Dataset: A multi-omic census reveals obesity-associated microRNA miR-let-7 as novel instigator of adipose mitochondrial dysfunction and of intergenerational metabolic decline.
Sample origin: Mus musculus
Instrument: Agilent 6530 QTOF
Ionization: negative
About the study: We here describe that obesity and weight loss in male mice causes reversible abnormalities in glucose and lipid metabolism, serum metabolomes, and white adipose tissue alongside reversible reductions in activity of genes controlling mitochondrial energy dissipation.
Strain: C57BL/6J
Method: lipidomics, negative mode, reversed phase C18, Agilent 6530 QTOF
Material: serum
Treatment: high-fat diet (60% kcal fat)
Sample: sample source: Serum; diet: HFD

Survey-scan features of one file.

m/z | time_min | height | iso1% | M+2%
233.033 | 0.30 | 9.2e3 | - | -
1040.036 | 0.30 | 5.9e3 | - | -
955.971 | 0.31 | 4.1e4 | 19 | 33
520.912 | 0.31 | 6.8e3 | - | -
792.859 | 0.31 | 5.1e3 | - | -
1036.994 | 0.33 | 4.8e3 | - | -
1033.988 | 0.59 | 8.9e5 | 23 | 4
1647.980 | 0.59 | 6.9e3 | - | -
226.982 | 0.65 | 9.1e3 | - | -
384.938 | 0.73 | 5.3e3 | - | -
265.153 | 0.76 | 4.1e3 | - | -
501.302 | 0.77 | 3.9e3 | - | -
321.211 | 0.78 | 6.6e3 | 22 | -
365.236 | 0.78 | 6.1e3 | 26 | -
156.997 | 0.78 | 5.3e3 | - | -
827.492 | 0.78 | 5.2e3 | 50 | 44
895.560 | 0.78 | 4.8e3 | 54 | 15
225.154 | 0.78 | 4.3e3 | - | -
631.407 | 0.78 | 4.3e3 | 50 | -
157.127 | 0.78 | 4.0e3 | - | -
409.262 | 0.78 | 3.7e3 | - | -
851.535 | 0.79 | 1.0e4 | 50 | 15
587.381 | 0.79 | 5.6e3 | - | -
271.231 | 0.79 | 5.4e3 | 20 | -
239.168 | 0.79 | 4.8e3 | - | -
783.467 | 0.80 | 8.5e3 | 40 | 41
561.155 | 0.80 | 4.6e3 | - | -
807.511 | 0.80 | 1.7e4 | 46 | 17
499.174 | 0.80 | 3.6e3 | - | -
584.326 | 0.81 | 7.2e3 | 41 | 13
572.325 | 0.81 | 5.0e3 | 43 | 18
625.166 | 0.81 | 4.2e3 | 31 | -
241.185 | 0.82 | 3.2e4 | 17 | -
323.188 | 0.82 | 9.3e3 | 18 | 65
526.317 | 0.82 | 4.1e3 | 55 | -
763.485 | 0.83 | 2.1e4 | 47 | 14
739.441 | 0.83 | 9.1e3 | 51 | 47
1162.181 | 0.85 | 4.5e3 | 45 | -
719.458 | 0.85 | 2.1e4 | 42 | -
1062.018 | 0.86 | 1.8e4 | 27 | 7
981.623 | 0.86 | 1.2e4 | - | -
695.414 | 0.86 | 9.4e3 | - | -
994.029 | 0.86 | 5.6e3 | - | -
963.006 | 0.86 | 3.6e3 | - | -
980.018 | 0.87 | 1.1e7 | 24 | 4
1033.988 | 0.87 | 2.9e5 | 22 | 4
981.263 | 0.87 | 2.2e5 | 16 | -
955.972 | 0.87 | 1.7e5 | 19 | 33
983.013 | 0.87 | 1.1e5 | 15 | 3
805.986 | 0.87 | 7.6e4 | 18 | 3
966.000 | 0.87 | 6.9e4 | 21 | 4
1010.025 | 0.87 | 1.3e4 | 31 | -
1079.975 | 0.87 | 1.3e4 | 37 | 13
1040.036 | 0.87 | 6.7e3 | 28 | 19
697.414 | 0.87 | 3.9e3 | 47 | -
978.978 | 0.88 | 6.8e3 | - | -
996.012 | 0.88 | 4.0e3 | - | -
171.142 | 0.89 | 8.8e3 | - | -
696.418 | 0.89 | 3.5e3 | - | -
675.431 | 0.90 | 1.9e4 | 40 | 10
576.331 | 0.90 | 6.5e3 | 40 | -
195.142 | 0.90 | 4.2e3 | - | -
651.389 | 0.91 | 9.7e3 | 34 | 43
61.992 | 0.91 | 3.8e3 | - | -
143.995 | 0.92 | 7.1e3 | - | -
265.151 | 0.92 | 4.7e3 | - | -
174.006 | 0.92 | 3.9e3 | - | -
552.333 | 0.93 | 1.6e4 | 32 | -
463.015 | 0.93 | 5.7e3 | 21 | -
387.030 | 0.94 | 7.3e3 | 16 | -
607.361 | 0.94 | 5.8e3 | - | -
225.006 | 0.95 | 4.7e3 | - | -
339.205 | 0.95 | 4.7e3 | - | -
179.060 | 0.95 | 3.9e3 | - | -
171.031 | 0.95 | 3.2e4 | 8 | -
297.247 | 0.95 | 5.1e3 | - | -
243.200 | 0.95 | 3.5e3 | - | -
194.993 | 0.96 | 2.3e4 | 6 | -
631.401 | 0.96 | 1.5e4 | 40 | -
89.028 | 0.96 | 6.8e3 | - | -
201.041 | 0.97 | 1.1e4 | - | -
529.332 | 0.97 | 6.3e3 | 39 | 16
216.938 | 0.97 | 5.0e3 | - | -
742.356 | 0.97 | 3.9e3 | - | -
540.330 | 0.97 | 3.8e3 | 48 | -
218.937 | 0.98 | 3.8e3 | - | -
742.354 | 0.98 | 3.6e3 | - | -
301.004 | 0.99 | 3.9e3 | - | -
127.005 | 0.99 | 1.1e4 | 6 | -
181.075 | 0.99 | 3.6e3 | - | -
237.153 | 1.01 | 5.1e3 | 19 | -
685.356 | 1.02 | 4.0e3 | - | -
586.364 | 1.03 | 5.1e3 | - | -
476.281 | 1.04 | 5.6e4 | 27 | 6
587.367 | 1.04 | 2.1e4 | 39 | 10
660.351 | 1.04 | 2.0e4 | 38 | -
558.288 | 1.04 | 6.2e3 | - | -
157.002 | 1.04 | 4.9e3 | - | -
578.349 | 1.04 | 5.2e5 | 31 | 7
1097.677 | 1.04 | 1.6e4 | 61 | 22
1121.676 | 1.05 | 1.4e4 | 65 | 26
1145.676 | 1.05 | 7.2e3 | 65 | 30
736.337 | 1.05 | 6.2e3 | 40 | -
504.311 | 1.05 | 6.2e3 | - | -
500.283 | 1.06 | 7.3e4 | 29 | 6
524.281 | 1.06 | 5.4e4 | 30 | 7
684.351 | 1.06 | 1.1e4 | - | -
582.288 | 1.06 | 8.1e3 | - | -
602.349 | 1.07 | 2.4e5 | 33 | -
626.348 | 1.07 | 6.9e4 | 37 | 9
293.181 | 1.07 | 7.9e3 | 21 | -
542.340 | 1.07 | 7.3e3 | - | -
606.289 | 1.07 | 5.2e3 | - | -
638.369 | 1.07 | 3.7e3 | 44 | -
543.338 | 1.08 | 2.9e4 | 31 | 9
528.311 | 1.08 | 4.4e3 | - | -
760.339 | 1.08 | 3.6e3 | 38 | -
279.162 | 1.09 | 6.8e3 | 21 | -
197.158 | 1.10 | 1.6e4 | 15 | -
446.207 | 1.10 | 4.4e3 | - | -
119.040 | 1.11 | 2.9e5 | 6 | -
269.217 | 1.12 | 5.5e3 | 22 | -
1287.015 | 1.14 | 4.7e3 | - | -
604.361 | 1.14 | 2.8e4 | - | -
498.315 | 1.14 | 1.0e4 | - | -
499.311 | 1.15 | 4.4e4 | - | -
305.176 | 1.15 | 5.5e3 | 21 | -
1073.677 | 1.15 | 5.0e3 | 62 | -
223.174 | 1.16 | 1.8e4 | - | -
480.312 | 1.18 | 1.1e4 | 33 | 8
712.343 | 1.18 | 9.6e3 | 40 | 14
1131.679 | 1.18 | 5.8e3 | 58 | 25
234.980 | 1.18 | 3.9e3 | - | -
630.368 | 1.18 | 3.7e3 | - | -
554.350 | 1.19 | 8.1e5 | 29 | 6
1049.677 | 1.19 | 3.5e4 | 57 | 21
636.351 | 1.19 | 3.3e4 | 32 | 9
614.369 | 1.19 | 5.7e3 | 38 | -
301.006 | 1.19 | 4.8e3 | - | -
530.307 | 1.19 | 4.7e3 | - | -
1545.005 | 1.19 | 4.7e3 | 81 | 50
608.322 | 1.19 | 5.0e3 | 38 | -
718.357 | 1.20 | 5.2e3 | 38 | -
455.286 | 1.21 | 4.8e4 | 24 | -
454.288 | 1.21 | 1.1e4 | - | -
1075.692 | 1.21 | 5.5e3 | 59 | 22
534.288 | 1.24 | 4.3e3 | 31 | -
586.343 | 1.24 | 4.0e3 | - | -
452.281 | 1.24 | 3.7e4 | 25 | -
605.366 | 1.24 | 8.7e3 | - | -
411.260 | 1.27 | 2.4e4 | 26 | -
295.231 | 1.28 | 4.1e3 | 28 | -
410.262 | 1.28 | 6.4e3 | - | -
542.317 | 1.31 | 3.6e3 | - | -
281.177 | 1.32 | 4.6e3 | 23 | -
624.319 | 1.32 | 3.5e3 | 45 | -
199.174 | 1.33 | 1.7e4 | 17 | -
662.367 | 1.33 | 1.5e4 | 35 | -
211.174 | 1.33 | 4.0e3 | 22 | -
580.365 | 1.33 | 2.2e5 | 29 | 7
1101.708 | 1.33 | 3.9e3 | 62 | 29
738.353 | 1.34 | 5.2e3 | 34 | -
744.371 | 1.35 | 4.2e3 | 39 | -
489.281 | 1.37 | 1.7e4 | 30 | 7
237.190 | 1.37 | 1.1e4 | 19 | -
498.292 | 1.38 | 3.9e3 | - | -
271.232 | 1.39 | 4.0e3 | 22 | -
478.297 | 1.40 | 1.2e4 | 31 | -
540.369 | 1.43 | 4.3e3 | 33 | -
568.363 | 1.48 | 1.3e4 | 33 | -
473.286 | 1.50 | 1.3e4 | 32 | -
606.379 | 1.55 | 5.5e3 | 42 | -
156.997 | 1.57 | 6.1e3 | - | -
158.979 | 1.61 | 1.1e4 | - | -
249.190 | 1.62 | 1.0e4 | 20 | -
489.280 | 1.63 | 1.3e4 | 36 | 8
297.247 | 1.63 | 4.1e3 | - | -
225.190 | 1.64 | 3.1e4 | 18 | -
307.193 | 1.64 | 6.6e3 | 21 | -
341.273 | 1.72 | 4.1e3 | 22 | -
100.937 | 1.73 | 5.1e3 | - | -
822.373 | 1.81 | 3.6e3 | 44 | -
664.383 | 1.82 | 3.4e4 | 34 | 9
740.368 | 1.82 | 1.0e4 | - | -
582.381 | 1.83 | 6.6e5 | 31 | 6
171.031 | 1.83 | 2.2e4 | 9 | 3
508.343 | 1.83 | 9.1e3 | 29 | 7
1187.742 | 1.83 | 5.5e3 | 66 | 24
636.351 | 1.83 | 5.2e3 | 38 | -
558.336 | 1.83 | 4.5e3 | - | -
1105.740 | 1.84 | 2.7e4 | 61 | 24
445.203 | 1.84 | 1.7e4 | - | -
89.028 | 1.84 | 4.4e3 | - | -
413.294 | 1.85 | 1.2e4 | 30 | -
746.385 | 1.85 | 6.9e3 | - | -
741.371 | 1.85 | 4.0e3 | 34 | -
251.205 | 1.88 | 1.3e4 | 19 | -
480.312 | 1.96 | 3.0e4 | 27 | 6
562.315 | 1.96 | 4.7e3 | 34 | 10
499.175 | 1.99 | 4.5e3 | - | -
608.395 | 2.05 | 6.2e3 | 37 | 10
248.965 | 2.06 | 6.2e3 | - | -
227.206 | 2.10 | 7.7e4 | 15 | 1
309.207 | 2.10 | 1.4e4 | 22 | -
391.211 | 2.10 | 4.6e3 | 31 | -
277.221 | 2.28 | 7.9e4 | 21 | -
359.224 | 2.28 | 1.1e4 | 26 | 7
279.233 | 2.30 | 3.5e3 | - | -
301.221 | 2.33 | 1.2e4 | 23 | 8
596.395 | 2.35 | 4.2e3 | 40 | -
499.206 | 2.40 | 4.3e3 | - | -
601.283 | 2.40 | 4.0e3 | - | -
577.320 | 2.41 | 4.1e3 | 38 | 18
253.222 | 2.42 | 2.4e5 | 18 | -
465.308 | 2.42 | 2.3e5 | 30 | 9
550.288 | 2.42 | 7.1e3 | 33 | 17
629.314 | 2.42 | 4.3e3 | 38 | 17
547.310 | 2.43 | 3.3e4 | 32 | 11
335.224 | 2.43 | 3.2e4 | 19 | 7
417.227 | 2.43 | 9.7e3 | 23 | 11
415.309 | 2.44 | 1.0e4 | 28 | 20
499.175 | 2.60 | 4.2e3 | - | -
241.221 | 2.63 | 1.4e4 | 17 | -
421.160 | 2.63 | 3.8e3 | - | -
695.314 | 2.68 | 7.7e3 | 34 | 10
309.180 | 2.73 | 3.7e3 | - | -
156.996 | 2.74 | 6.4e3 | - | -
525.245 | 2.77 | 1.8e4 | 26 | 8
607.247 | 2.77 | 6.6e3 | 32 | 11
818.522 | 2.77 | 6.0e3 | 56 | 24
364.217 | 2.77 | 5.5e3 | 36 | -
391.250 | 2.77 | 4.1e3 | 28 | -
827.466 | 2.77 | 3.8e3 | 51 | 22
683.233 | 2.77 | 3.5e3 | 32 | -
279.238 | 2.78 | 1.5e6 | 19 | 2
361.240 | 2.78 | 2.1e5 | 21 | 4
736.521 | 2.78 | 7.6e4 | 50 | 17
443.243 | 2.78 | 5.9e4 | 24 | -
581.457 | 2.78 | 2.7e4 | 42 | 12
663.459 | 2.78 | 2.2e4 | 45 | -
745.462 | 2.78 | 9.2e3 | 45 | 17
437.225 | 2.78 | 8.9e3 | 30 | -
415.213 | 2.78 | 7.3e3 | - | -
519.228 | 2.78 | 7.3e3 | 26 | -
377.215 | 2.78 | 5.4e3 | - | -
601.231 | 2.78 | 4.7e3 | 32 | -
610.411 | 2.78 | 1.0e4 | 36 | 10
711.459 | 2.78 | 9.4e3 | 51 | 21
739.497 | 2.78 | 4.3e3 | - | -
793.464 | 2.78 | 4.3e3 | 53 | 21
327.237 | 2.79 | 3.0e5 | 23 | 4
409.239 | 2.79 | 5.2e4 | 27 | 5
629.457 | 2.79 | 1.8e4 | 43 | 14
491.243 | 2.79 | 1.2e4 | 30 | -
605.456 | 2.80 | 1.6e4 | 45 | 12
687.459 | 2.80 | 9.1e3 | 47 | -
653.456 | 2.80 | 7.4e3 | 46 | 16
463.211 | 2.80 | 4.2e3 | 26 | -
769.462 | 2.80 | 3.7e3 | 52 | -
303.237 | 2.81 | 4.0e5 | 21 | 3
467.242 | 2.81 | 1.5e4 | 26 | -
385.239 | 2.82 | 6.6e4 | 25 | 5
549.244 | 2.82 | 5.1e3 | 39 | 15
439.221 | 2.82 | 4.6e3 | - | -
388.216 | 2.83 | 3.7e3 | - | -
267.237 | 2.86 | 2.0e4 | 20 | -
349.240 | 2.86 | 3.7e3 | 27 | -
489.281 | 2.88 | 5.3e3 | 32 | -
762.535 | 2.88 | 3.5e3 | - | -
499.176 | 2.93 | 3.6e3 | - | -
339.237 | 2.96 | 2.2e4 | - | -
605.408 | 2.97 | 6.3e3 | 44 | -
329.252 | 3.01 | 4.8e4 | 24 | 3
411.254 | 3.01 | 9.4e3 | 29 | -
779.466 | 3.01 | 6.2e3 | 44 | -
367.250 | 3.01 | 4.4e3 | 24 | -
255.238 | 3.02 | 1.3e6 | 18 | 2
337.240 | 3.02 | 2.2e5 | 20 | -
419.243 | 3.02 | 7.9e4 | 22 | -
501.245 | 3.02 | 2.6e4 | 27 | 5
615.460 | 3.02 | 2.3e4 | 40 | 10
533.457 | 3.02 | 2.2e4 | 35 | 8
697.462 | 3.02 | 1.3e4 | 39 | 12
413.227 | 3.02 | 1.1e4 | 31 | 8
583.248 | 3.02 | 1.0e4 | 29 | 10
353.214 | 3.02 | 6.8e3 | 23 | -
391.212 | 3.02 | 6.5e3 | 22 | -
340.219 | 3.02 | 6.0e3 | - | -
691.447 | 3.02 | 4.6e3 | 42 | 17
665.249 | 3.02 | 4.0e3 | - | -
855.454 | 3.02 | 3.5e3 | 46 | -
495.229 | 3.02 | 8.8e3 | 32 | -
577.232 | 3.02 | 6.1e3 | 30 | -
659.233 | 3.03 | 4.8e3 | 34 | -
305.252 | 3.07 | 5.3e4 | 24 | 4
387.255 | 3.07 | 8.5e3 | 22 | -
59.080 | 3.07 | 3.7e3 | - | -
445.205 | 3.08 | 1.1e4 | - | -
509.335 | 3.09 | 3.7e3 | 43 | -
537.382 | 3.12 | 6.2e3 | 42 | -
762.535 | 3.12 | 4.3e3 | 51 | 26
590.448 | 3.15 | 7.2e3 | 43 | 13
329.252 | 3.16 | 3.7e4 | 24 | 5
411.255 | 3.17 | 7.2e3 | 31 | -
685.248 | 3.18 | 4.8e3 | - | -
603.246 | 3.19 | 6.4e3 | 31 | -
349.240 | 3.19 | 3.8e3 | - | -
527.260 | 3.20 | 3.1e4 | 30 | -
609.263 | 3.20 | 9.9e3 | - | -
366.233 | 3.20 | 8.4e3 | 24 | -
780.545 | 3.20 | 5.1e3 | 54 | 24
1053.727 | 3.20 | 4.1e3 | 57 | 24
281.253 | 3.21 | 2.5e6 | 20 | 2
363.256 | 3.21 | 3.9e5 | 20 | 3
445.258 | 3.21 | 1.1e5 | 25 | 5
585.488 | 3.21 | 5.9e4 | 41 | 9
667.491 | 3.21 | 5.1e4 | 42 | 11
749.493 | 3.21 | 2.0e4 | 43 | 13
439.241 | 3.21 | 1.4e4 | 25 | 11
379.230 | 3.21 | 1.0e4 | 24 | 15
521.244 | 3.21 | 1.0e4 | 31 | 9
417.227 | 3.21 | 9.4e3 | 27 | -
831.496 | 3.21 | 8.3e3 | 46 | 16
743.477 | 3.21 | 6.8e3 | 48 | 19
971.726 | 3.21 | 5.9e3 | 62 | 25
393.265 | 3.21 | 5.8e3 | 28 | -
889.723 | 3.21 | 5.8e3 | 63 | 24
461.233 | 3.21 | 5.2e3 | 26 | -
825.478 | 3.21 | 4.5e3 | 63 | 21
661.473 | 3.21 | 4.5e3 | 46 | -
339.213 | 3.21 | 4.4e3 | - | -
907.482 | 3.21 | 3.9e3 | 54 | 20
622.383 | 3.21 | 3.7e3 | - | -
499.228 | 3.22 | 4.1e3 | - | -
59.080 | 3.28 | 3.6e3 | - | -
846.554 | 3.30 | 3.9e3 | 56 | 23
764.551 | 3.31 | 3.9e4 | 47 | 19
355.268 | 3.31 | 5.0e3 | 28 | -
590.448 | 3.34 | 9.7e3 | 37 | 13
331.268 | 3.36 | 4.6e4 | 25 | -
560.438 | 3.36 | 1.4e4 | 42 | 14
413.271 | 3.36 | 7.5e3 | 30 | -
351.255 | 3.36 | 3.5e3 | - | -
269.252 | 3.36 | 2.3e4 | 19 | -
602.448 | 3.40 | 8.9e3 | 47 | -
604.463 | 3.43 | 2.5e4 | 39 | 14
389.275 | 3.43 | 9.3e3 | 22 | -
307.268 | 3.44 | 5.7e4 | 23 | 4
1002.522 | 3.44 | 5.8e3 | 58 | 23
776.499 | 3.49 | 9.1e3 | 50 | 18
1370.776 | 3.50 | 5.9e3 | 76 | 40
574.454 | 3.53 | 2.1e5 | 35 | 11
295.268 | 3.53 | 6.5e3 | 27 | -
656.456 | 3.54 | 6.6e3 | 48 | 20
764.551 | 3.55 | 3.6e3 | 52 | 22
586.453 | 3.56 | 4.7e3 | 42 | 17
616.463 | 3.57 | 1.5e4 | 39 | -
978.524 | 3.58 | 3.9e3 | 59 | -
618.479 | 3.60 | 6.1e4 | 36 | 13
604.463 | 3.63 | 9.9e3 | 42 | 14
283.269 | 3.70 | 6.8e5 | 18 | 2
365.271 | 3.70 | 1.0e5 | 22 | 3
447.274 | 3.70 | 3.3e4 | 27 | 5
529.277 | 3.70 | 1.3e4 | 28 | 8
589.520 | 3.70 | 7.5e3 | 46 | 11
671.522 | 3.70 | 6.8e3 | 46 | 16
419.242 | 3.70 | 4.8e3 | 27 | -
441.257 | 3.70 | 4.7e3 | 33 | 19
523.260 | 3.70 | 4.2e3 | 33 | -
611.280 | 3.71 | 5.8e3 | 31 | 12
369.305 | 3.73 | 2.9e4 | 25 | 4
451.308 | 3.74 | 5.9e3 | 31 | -
100.937 | 3.75 | 1.1e4 | - | -
397.303 | 3.77 | 6.4e3 | 28 | -
1004.539 | 3.77 | 5.3e3 | 60 | 23
588.469 | 3.84 | 1.5e5 | 36 | 12
670.471 | 3.84 | 5.4e3 | 40 | -
309.284 | 3.84 | 7.1e4 | 22 | 3
391.286 | 3.84 | 1.0e4 | 27 | 6
630.480 | 3.87 | 4.5e3 | 45 | -
521.387 | 3.89 | 2.4e4 | 34 | 8
603.390 | 3.89 | 7.6e3 | 40 | 11
632.495 | 3.91 | 1.7e4 | 42 | 13
641.411 | 3.97 | 9.5e3 | 39 | 16
733.551 | 3.99 | 1.2e4 | 48 | 13
59.080 | 3.99 | 3.5e3 | - | -
614.484 | 4.00 | 4.4e3 | 38 | 20
740.524 | 4.04 | 3.7e3 | 47 | 16
666.473 | 4.05 | 3.9e3 | 48 | 17
833.520 | 4.06 | 5.7e4 | 45 | 15
297.283 | 4.06 | 4.9e3 | 22 | -
1081.698 | 4.07 | 5.7e3 | 64 | 25
915.522 | 4.07 | 4.4e3 | 51 | -
764.532 | 4.08 | 4.5e3 | 56 | -
1021.526 | 4.11 | 3.6e3 | 52 | 24
857.520 | 4.12 | 1.9e5 | 48 | -
881.519 | 4.12 | 1.7e4 | 56 | -
939.522 | 4.12 | 1.2e4 | 55 | -
143.995 | 4.12 | 5.2e3 | - | -
686.523 | 4.12 | 4.2e3 | - | -
